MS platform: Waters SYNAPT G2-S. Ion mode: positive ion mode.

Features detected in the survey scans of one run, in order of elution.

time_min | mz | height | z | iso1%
8.86 | 439.218 | 7.3e2 | - | -
8.86 | 461.260 | 6.9e2 | - | -
8.86 | 757.902 | 6.5e2 | - | -
8.94 | 327.250 | 2.8e3 | - | -
8.94 | 810.423 | 2.7e3 | 1 | 27
8.94 | 291.229 | 2.3e3 | - | -
8.94 | 295.153 | 1.2e3 | - | -
8.94 | 345.238 | 1.1e3 | - | -
8.94 | 837.359 | 1.0e3 | 1 | 71
8.94 | 440.361 | 9.1e2 | - | -
8.94 | 818.391 | 7.3e2 | - | -
8.94 | 814.549 | 7.0e2 | - | -
8.94 | 143.959 | 6.8e2 | - | -
9.00 | 282.279 | 5.2e3 | - | -
9.00 | 742.960 | 2.2e3 | 1 | 41
9.00 | 523.300 | 1.5e3 | - | -
9.00 | 728.949 | 1.3e3 | 2 | 85
9.00 | 455.346 | 7.8e2 | - | -
9.06 | 337.234 | 3.8e3 | - | -
9.06 | 340.285 | 2.2e3 | - | -
9.06 | 627.532 | 1.0e3 | 1 | 47
9.06 | 836.543 | 9.5e2 | - | -
9.06 | 580.421 | 9.4e2 | - | -
9.06 | 341.304 | 9.3e2 | - | -
9.06 | 837.368 | 8.5e2 | 1 | 85
9.06 | 219.210 | 8.2e2 | - | -
9.06 | 813.541 | 7.8e2 | - | -
9.06 | 741.956 | 6.2e2 | 2 | 90
9.06 | 307.223 | 5.9e2 | - | -
9.14 | 363.250 | 5.9e3 | - | -
9.14 | 263.236 | 3.5e3 | - | -
9.14 | 335.219 | 2.2e3 | - | -
9.14 | 547.354 | 2.0e3 | - | -
9.14 | 291.157 | 1.9e3 | - | -
9.14 | 619.438 | 1.3e3 | - | -
9.14 | 218.108 | 6.9e2 | - | -
9.20 | 561.395 | 1.7e3 | - | -
9.20 | 624.470 | 8.6e2 | - | -
9.20 | 605.547 | 8.1e2 | - | -
9.20 | 776.561 | 7.9e2 | - | -
9.29 | 407.274 | 1.3e3 | - | -
9.29 | 385.290 | 1.3e3 | - | -
9.29 | 489.315 | 1.2e3 | - | -
9.29 | 399.212 | 1.1e3 | - | -
9.29 | 429.318 | 9.0e2 | - | -
9.35 | 133.064 | 3.1e3 | - | -
9.35 | 414.268 | 1.5e3 | - | -
9.35 | 399.304 | 1.3e3 | - | -
9.35 | 319.261 | 1.0e3 | - | -
9.35 | 774.543 | 8.8e2 | - | -
9.35 | 833.361 | 7.5e2 | - | -
9.35 | 837.543 | 7.1e2 | - | -
9.35 | 619.305 | 6.8e2 | - | -
9.35 | 349.234 | 6.4e2 | - | -
9.43 | 256.264 | 5.0e3 | - | -
9.43 | 327.228 | 3.1e3 | - | -
9.43 | 445.167 | 2.0e3 | - | -
9.43 | 337.104 | 1.6e3 | - | -
9.43 | 383.276 | 1.0e3 | - | -
9.43 | 309.165 | 9.5e2 | - | -
9.43 | 663.461 | 9.5e2 | - | -
9.43 | 239.089 | 9.2e2 | - | -
9.43 | 220.112 | 7.7e2 | - | -
9.43 | 313.234 | 5.7e2 | - | -
9.49 | 265.252 | 5.7e3 | - | -
9.49 | 236.167 | 5.3e3 | 1 | 20
9.49 | 814.564 | 5.0e3 | 1 | 54
9.49 | 140.068 | 3.8e3 | - | -
9.49 | 550.626 | 3.6e3 | - | -
9.49 | 381.078 | 3.2e3 | 1 | 17
9.49 | 395.239 | 2.5e3 | - | -
9.49 | 104.071 | 2.5e3 | - | -
9.49 | 261.109 | 2.4e3 | - | -
9.49 | 118.086 | 2.4e3 | - | -
9.49 | 301.074 | 2.2e3 | 1 | 34
9.49 | 427.299 | 2.1e3 | - | -
9.49 | 371.256 | 2.0e3 | - | -
9.49 | 132.077 | 1.9e3 | - | -
9.49 | 138.055 | 1.8e3 | - | -
9.49 | 351.252 | 1.7e3 | - | -
9.49 | 792.587 | 1.7e3 | 1 | 57
9.49 | 267.133 | 1.7e3 | - | -
9.49 | 180.099 | 1.6e3 | - | -
9.49 | 421.230 | 1.6e3 | - | -
9.49 | 687.478 | 1.6e3 | - | -
9.49 | 162.112 | 1.5e3 | - | -
9.49 | 527.155 | 1.4e3 | - | -
9.49 | 143.082 | 1.4e3 | - | -
9.49 | 156.042 | 1.2e3 | - | -
9.49 | 194.117 | 1.1e3 | - | -
9.49 | 123.055 | 9.9e2 | - | -
9.49 | 457.289 | 9.9e2 | - | -
9.49 | 136.062 | 9.8e2 | - | -
9.49 | 685.457 | 9.2e2 | - | -
9.49 | 663.443 | 9.2e2 | - | -
9.49 | 689.208 | 8.9e2 | - | -
9.49 | 707.473 | 7.8e2 | - | -
9.49 | 114.066 | 7.4e2 | - | -
9.49 | 195.122 | 7.4e2 | - | -
9.49 | 345.202 | 7.3e2 | - | -
9.49 | 132.102 | 7.3e2 | - | -
9.49 | 251.161 | 6.3e2 | - | -
9.55 | 399.250 | 2.5e3 | - | -
9.55 | 451.301 | 2.3e3 | - | -
9.55 | 350.253 | 2.0e3 | - | -
9.55 | 308.206 | 1.1e3 | - | -
9.55 | 271.150 | 9.5e2 | - | -
9.55 | 289.125 | 8.4e2 | - | -
9.55 | 336.130 | 7.3e2 | - | -
9.55 | 495.326 | 6.9e2 | - | -
9.55 | 398.239 | 6.3e2 | - | -
9.55 | 114.091 | 5.8e2 | - | -
9.55 | 196.072 | 5.6e2 | - | -
9.55 | 307.186 | 5.3e2 | - | -
9.63 | 171.149 | 3.2e3 | - | -
9.63 | 171.099 | 1.9e3 | - | -
9.63 | 693.455 | 1.8e3 | - | -
9.63 | 467.282 | 1.6e3 | - | -
9.63 | 136.021 | 1.2e3 | - | -
9.63 | 178.122 | 8.5e2 | - | -
9.63 | 169.986 | 7.9e2 | - | -
9.63 | 203.014 | 6.1e2 | - | -
9.63 | 649.419 | 6.0e2 | - | -
9.63 | 226.158 | 4.6e2 | - | -
9.69 | 519.366 | 1.7e3 | - | -
9.69 | 261.130 | 1.5e3 | - | -
9.69 | 230.143 | 1.3e3 | - | -
9.69 | 232.810 | 1.2e3 | - | -
9.69 | 236.998 | 1.0e3 | - | -
9.69 | 151.097 | 1.0e3 | - | -
9.69 | 184.889 | 9.3e2 | - | -
9.69 | 331.208 | 8.9e2 | - | -
9.69 | 234.963 | 6.5e2 | - | -
9.69 | 234.148 | 5.7e2 | - | -
9.69 | 457.273 | 5.1e2 | - | -
9.77 | 465.315 | 4.9e3 | 1 | 36
9.77 | 531.363 | 4.9e3 | 1 | 38
9.77 | 689.487 | 2.4e3 | - | -
9.77 | 182.058 | 2.4e3 | - | -
9.77 | 199.180 | 2.3e3 | - | -
9.77 | 479.331 | 2.2e3 | - | -
9.77 | 703.450 | 2.2e3 | - | -
9.77 | 563.353 | 2.2e3 | - | -
9.77 | 495.308 | 2.1e3 | - | -
9.77 | 593.357 | 2.0e3 | - | -
9.77 | 185.115 | 1.9e3 | - | -
9.77 | 385.232 | 1.4e3 | - | -
9.77 | 301.161 | 1.2e3 | - | -
9.77 | 187.126 | 1.2e3 | - | -
9.77 | 218.988 | 7.8e2 | - | -
9.77 | 177.102 | 7.4e2 | - | -
9.77 | 185.960 | 7.3e2 | - | -
9.77 | 172.097 | 4.4e2 | - | -
9.77 | 511.304 | 4.1e2 | - | -
9.83 | 284.294 | 3.1e3 | - | -
9.83 | 593.340 | 3.0e3 | - | -
9.83 | 377.209 | 2.7e3 | - | -
9.83 | 579.325 | 1.5e3 | - | -
9.83 | 158.117 | 1.3e3 | - | -
9.83 | 176.118 | 1.0e3 | - | -
9.83 | 200.863 | 9.5e2 | - | -
9.83 | 282.221 | 7.9e2 | - | -
9.83 | 353.208 | 6.6e2 | - | -
9.83 | 252.971 | 6.3e2 | - | -
9.83 | 259.115 | 5.6e2 | - | -
9.83 | 148.112 | 5.3e2 | - | -
9.83 | 216.135 | 5.2e2 | - | -
9.83 | 241.176 | 4.4e2 | - | -
9.91 | 427.337 | 2.8e3 | - | -
9.91 | 332.330 | 7.1e2 | - | -
9.91 | 147.092 | 6.3e2 | - | -
9.91 | 122.072 | 5.8e2 | - | -
9.91 | 203.128 | 4.4e2 | - | -
9.91 | 217.144 | 4.3e2 | - | -
9.97 | 217.104 | 6.2e3 | - | -
9.97 | 537.348 | 1.7e3 | - | -
9.97 | 137.071 | 1.5e3 | - | -
9.97 | 216.837 | 1.5e3 | - | -
9.97 | 577.369 | 1.3e3 | - | -
9.97 | 315.177 | 1.1e3 | - | -
9.97 | 455.332 | 7.4e2 | - | -
9.97 | 347.130 | 6.6e2 | - | -
9.97 | 465.171 | 5.5e2 | - | -
9.97 | 249.146 | 3.4e2 | - | -
10.03 | 705.505 | 3.6e3 | - | -
10.03 | 349.269 | 1.6e3 | - | -
10.03 | 305.155 | 6.6e2 | - | -
10.03 | 168.113 | 4.9e2 | - | -
10.11 | 361.146 | 1.5e3 | - | -
10.11 | 607.357 | 9.8e2 | - | -
10.11 | 271.187 | 8.2e2 | - | -
10.11 | 216.139 | 5.7e2 | - | -
10.11 | 153.102 | 5.3e2 | - | -
10.11 | 449.195 | 4.5e2 | - | -
10.11 | 181.096 | 4.1e2 | - | -
10.17 | 273.094 | 2.0e3 | - | -
10.17 | 243.120 | 1.1e3 | - | -
10.17 | 411.291 | 8.9e2 | - | -
10.17 | 405.169 | 8.6e2 | - | -
10.17 | 201.112 | 8.2e2 | - | -
10.17 | 285.203 | 6.5e2 | - | -
10.17 | 373.220 | 4.9e2 | - | -
10.17 | 163.122 | 4.7e2 | - | -
10.25 | 215.125 | 3.0e3 | 1 | 20
10.25 | 233.078 | 1.5e3 | - | -
10.25 | 271.151 | 1.4e3 | - | -
10.25 | 201.073 | 1.2e3 | - | -
10.25 | 155.154 | 5.9e2 | - | -
10.25 | 287.146 | 5.2e2 | - | -
10.25 | 174.104 | 4.9e2 | - | -
10.25 | 159.093 | 3.5e2 | - | -
10.31 | 273.167 | 2.8e3 | - | -
10.31 | 245.099 | 1.3e3 | - | -
10.31 | 195.112 | 6.2e2 | - | -
10.31 | 318.123 | 5.3e2 | - | -
10.31 | 359.204 | 3.6e2 | - | -
10.31 | 202.120 | 3.0e2 | - | -
10.31 | 208.145 | 2.8e2 | - | -
10.31 | 363.006 | 2.8e2 | - | -
10.39 | 242.925 | 1.2e3 | - | -
10.39 | 194.130 | 6.5e2 | - | -
10.39 | 247.166 | 5.2e2 | - | -
10.39 | 178.134 | 4.7e2 | - | -
10.39 | 229.105 | 4.5e2 | - | -
10.39 | 133.077 | 4.5e2 | - | -
10.39 | 313.160 | 4.2e2 | - | -
10.39 | 232.896 | 4.1e2 | - | -
10.44 | 329.190 | 7.2e2 | - | -
10.44 | 174.938 | 5.4e2 | - | -
10.44 | 181.115 | 5.3e2 | - | -
10.44 | 309.206 | 2.8e2 | - | -
10.50 | 173.078 | 4.2e3 | 1 | 13
10.50 | 777.565 | 2.2e3 | - | -
10.50 | 719.521 | 6.1e2 | - | -
10.50 | 285.130 | 4.1e2 | - | -
10.50 | 218.153 | 3.6e2 | - | -
10.50 | 206.128 | 3.6e2 | - | -
10.50 | 251.162 | 3.3e2 | - | -
10.58 | 780.551 | 3.2e3 | - | -
10.58 | 215.089 | 7.7e2 | - | -
10.58 | 226.951 | 7.0e2 | - | -
10.58 | 150.128 | 6.6e2 | - | -
10.58 | 237.169 | 5.0e2 | - | -
10.58 | 191.117 | 3.7e2 | - | -
10.58 | 380.896 | 3.4e2 | - | -
10.64 | 317.120 | 2.8e3 | - | -
10.64 | 179.118 | 6.2e2 | - | -
10.64 | 274.872 | 5.8e2 | - | -
10.64 | 478.834 | 4.3e2 | - | -
10.64 | 245.139 | 4.2e2 | - | -
10.64 | 305.100 | 3.9e2 | - | -
10.64 | 509.197 | 3.7e2 | - | -
10.64 | 104.959 | 3.7e2 | - | -
10.64 | 149.071 | 3.3e2 | - | -
10.64 | 653.469 | 3.2e2 | - | -
10.64 | 196.145 | 2.5e2 | - | -
10.72 | 814.568 | 3.5e3 | - | -
10.72 | 837.556 | 1.1e3 | - | -
10.72 | 304.299 | 6.0e2 | - | -
10.72 | 181.111 | 4.7e2 | - | -
10.72 | 192.114 | 4.3e2 | - | -
10.72 | 182.191 | 3.9e2 | - | -
10.72 | 417.113 | 3.1e2 | - | -
10.72 | 121.040 | 3.0e2 | - | -
10.72 | 163.086 | 2.8e2 | - | -
10.72 | 307.188 | 2.6e2 | - | -
10.78 | 812.550 | 4.8e3 | 1 | 46
10.78 | 787.540 | 3.5e3 | - | -
10.78 | 469.325 | 6.7e2 | - | -
10.78 | 301.138 | 5.4e2 | - | -
10.78 | 190.134 | 5.3e2 | - | -
10.78 | 130.123 | 3.2e2 | - | -
10.78 | 236.995 | 3.2e2 | - | -
10.86 | 790.570 | 5.9e3 | 1 | 50
10.86 | 816.585 | 5.6e3 | - | -
10.86 | 838.567 | 4.4e3 | 1 | 54
10.86 | 828.526 | 3.0e3 | - | -
10.86 | 171.100 | 1.5e3 | - | -
10.86 | 271.153 | 9.7e2 | - | -
10.86 | 331.207 | 6.8e2 | - | -
10.86 | 356.190 | 5.4e2 | - | -
10.86 | 462.858 | 5.3e2 | - | -
10.86 | 184.112 | 3.8e2 | - | -
10.86 | 351.260 | 3.0e2 | - | -
10.86 | 141.102 | 3.0e2 | - | -
10.86 | 347.133 | 2.9e2 | - | -
10.86 | 327.380 | 2.7e2 | - | -
10.86 | 231.135 | 2.6e2 | - | -
10.92 | 175.132 | 7.2e2 | - | -
10.92 | 790.554 | 6.7e2 | - | -
10.92 | 394.873 | 6.0e2 | - | -
10.92 | 830.531 | 6.0e2 | - | -
10.92 | 303.105 | 5.9e2 | - | -
10.92 | 333.153 | 4.7e2 | - | -
10.92 | 190.911 | 4.2e2 | - | -
10.92 | 214.111 | 4.1e2 | - | -
10.92 | 164.107 | 3.4e2 | - | -
10.92 | 335.198 | 2.9e2 | - | -
10.92 | 132.987 | 2.5e2 | - | -
10.92 | 204.113 | 2.5e2 | - | -
10.92 | 164.129 | 2.4e2 | - | -
10.98 | 111.092 | 9.6e2 | - | -
10.98 | 230.146 | 9.1e2 | - | -
10.98 | 378.898 | 6.9e2 | - | -
10.98 | 245.134 | 4.1e2 | - | -
10.98 | 305.155 | 3.6e2 | - | -
10.98 | 258.279 | 3.6e2 | - | -
10.98 | 326.885 | 3.5e2 | - | -
10.98 | 673.471 | 3.3e2 | - | -
10.98 | 377.174 | 3.2e2 | - | -
10.98 | 245.078 | 3.1e2 | - | -
10.98 | 172.099 | 2.8e2 | - | -
10.98 | 150.977 | 2.8e2 | - | -
11.05 | 800.552 | 2.8e3 | 1 | 55
11.05 | 671.462 | 7.7e2 | - | -
11.05 | 274.170 | 5.5e2 | - | -
11.05 | 113.071 | 4.7e2 | - | -
11.05 | 446.882 | 3.6e2 | - | -
11.05 | 271.114 | 3.2e2 | - | -
11.05 | 430.391 | 3.0e2 | - | -
11.05 | 400.220 | 2.4e2 | - | -
11.05 | 267.137 | 2.4e2 | - | -
11.11 | 778.569 | 3.3e3 | 1 | 59
11.11 | 158.964 | 8.4e2 | - | -
11.11 | 794.505 | 6.2e2 | 1 | 78
11.11 | 263.163 | 4.8e2 | - | -
11.11 | 289.152 | 4.5e2 | - | -
11.11 | 237.173 | 2.8e2 | - | -
11.11 | 461.139 | 2.3e2 | - | -
11.19 | 174.127 | 1.9e3 | - | -
11.19 | 187.094 | 5.9e2 | - | -
11.19 | 164.143 | 5.4e2 | - | -
11.19 | 229.067 | 4.8e2 | - | -
11.19 | 157.084 | 4.6e2 | - | -
11.19 | 785.570 | 4.5e2 | - | -
11.19 | 788.560 | 3.8e2 | - | -
11.19 | 132.102 | 3.3e2 | - | -
11.25 | 838.567 | 4.6e3 | 1 | 61
11.25 | 167.118 | 5.9e2 | - | -
11.25 | 123.101 | 4.3e2 | - | -
11.25 | 262.115 | 3.4e2 | - | -
11.33 | 815.071 | 2.7e3 | - | -
11.33 | 405.174 | 6.4e2 | - | -
11.33 | 326.381 | 4.3e2 | - | -
11.33 | 164.081 | 2.6e2 | - | -
11.39 | 772.472 | 4.0e3 | - | -
11.39 | 781.508 | 1.6e3 | - | -
11.39 | 161.106 | 4.3e2 | - | -
11.39 | 178.097 | 3.6e2 | - | -
11.39 | 232.168 | 3.4e2 | - | -
11.39 | 321.133 | 2.8e2 | - | -
11.45 | 421.148 | 7.7e2 | - | -
11.45 | 103.076 | 6.2e2 | - | -
11.45 | 151.123 | 5.9e2 | - | -
11.45 | 283.224 | 4.5e2 | - | -
11.45 | 245.138 | 3.4e2 | - | -
11.45 | 126.091 | 3.4e2 | - | -
11.45 | 128.107 | 2.6e2 | - | -
11.45 | 740.519 | 2.2e2 | - | -
11.53 | 796.515 | 1.9e3 | 1 | 43
11.53 | 673.477 | 1.1e3 | - | -
11.53 | 164.118 | 7.9e2 | - | -
11.53 | 842.598 | 6.7e2 | - | -
11.53 | 353.209 | 5.5e2 | - | -
11.53 | 218.156 | 4.4e2 | - | -
11.53 | 395.238 | 4.1e2 | - | -
11.59 | 758.565 | 3.1e3 | 1 | 41
11.59 | 780.548 | 2.5e3 | 1 | 36
11.59 | 139.123 | 6.7e2 | - | -
11.59 | 184.111 | 3.7e2 | - | -
11.59 | 307.186 | 2.9e2 | - | -
11.59 | 207.111 | 2.7e2 | - | -
11.66 | 816.582 | 3.5e3 | - | -
11.66 | 653.446 | 1.2e3 | - | -
11.66 | 823.538 | 4.6e2 | - | -
11.66 | 373.219 | 3.8e2 | - | -
11.66 | 391.156 | 3.7e2 | - | -
11.66 | 366.236 | 3.7e2 | - | -
11.66 | 424.279 | 3.5e2 | - | -
11.66 | 220.116 | 3.4e2 | - | -
11.66 | 151.097 | 2.9e2 | - | -
11.72 | 790.567 | 1.4e3 | - | -
11.72 | 807.563 | 1.2e3 | 1 | 20
11.72 | 840.590 | 1.0e3 | - | -
11.72 | 149.107 | 8.4e2 | - | -
11.72 | 313.162 | 5.7e2 | - | -
11.72 | 834.565 | 3.9e2 | - | -
11.72 | 179.129 | 3.7e2 | - | -
11.72 | 806.591 | 3.6e2 | - | -
11.72 | 505.165 | 3.2e2 | - | -
11.72 | 286.310 | 3.1e2 | - | -
11.72 | 133.084 | 2.5e2 | - | -
11.80 | 768.586 | 2.1e3 | 1 | 39
11.80 | 806.546 | 1.8e3 | - | -
11.80 | 806.602 | 9.4e2 | - | -
11.80 | 844.551 | 5.2e2 | - | -
11.80 | 808.544 | 4.7e2 | - | -
11.80 | 478.830 | 4.4e2 | - | -
11.80 | 775.542 | 4.2e2 | - | -
11.80 | 733.544 | 4.1e2 | - | -
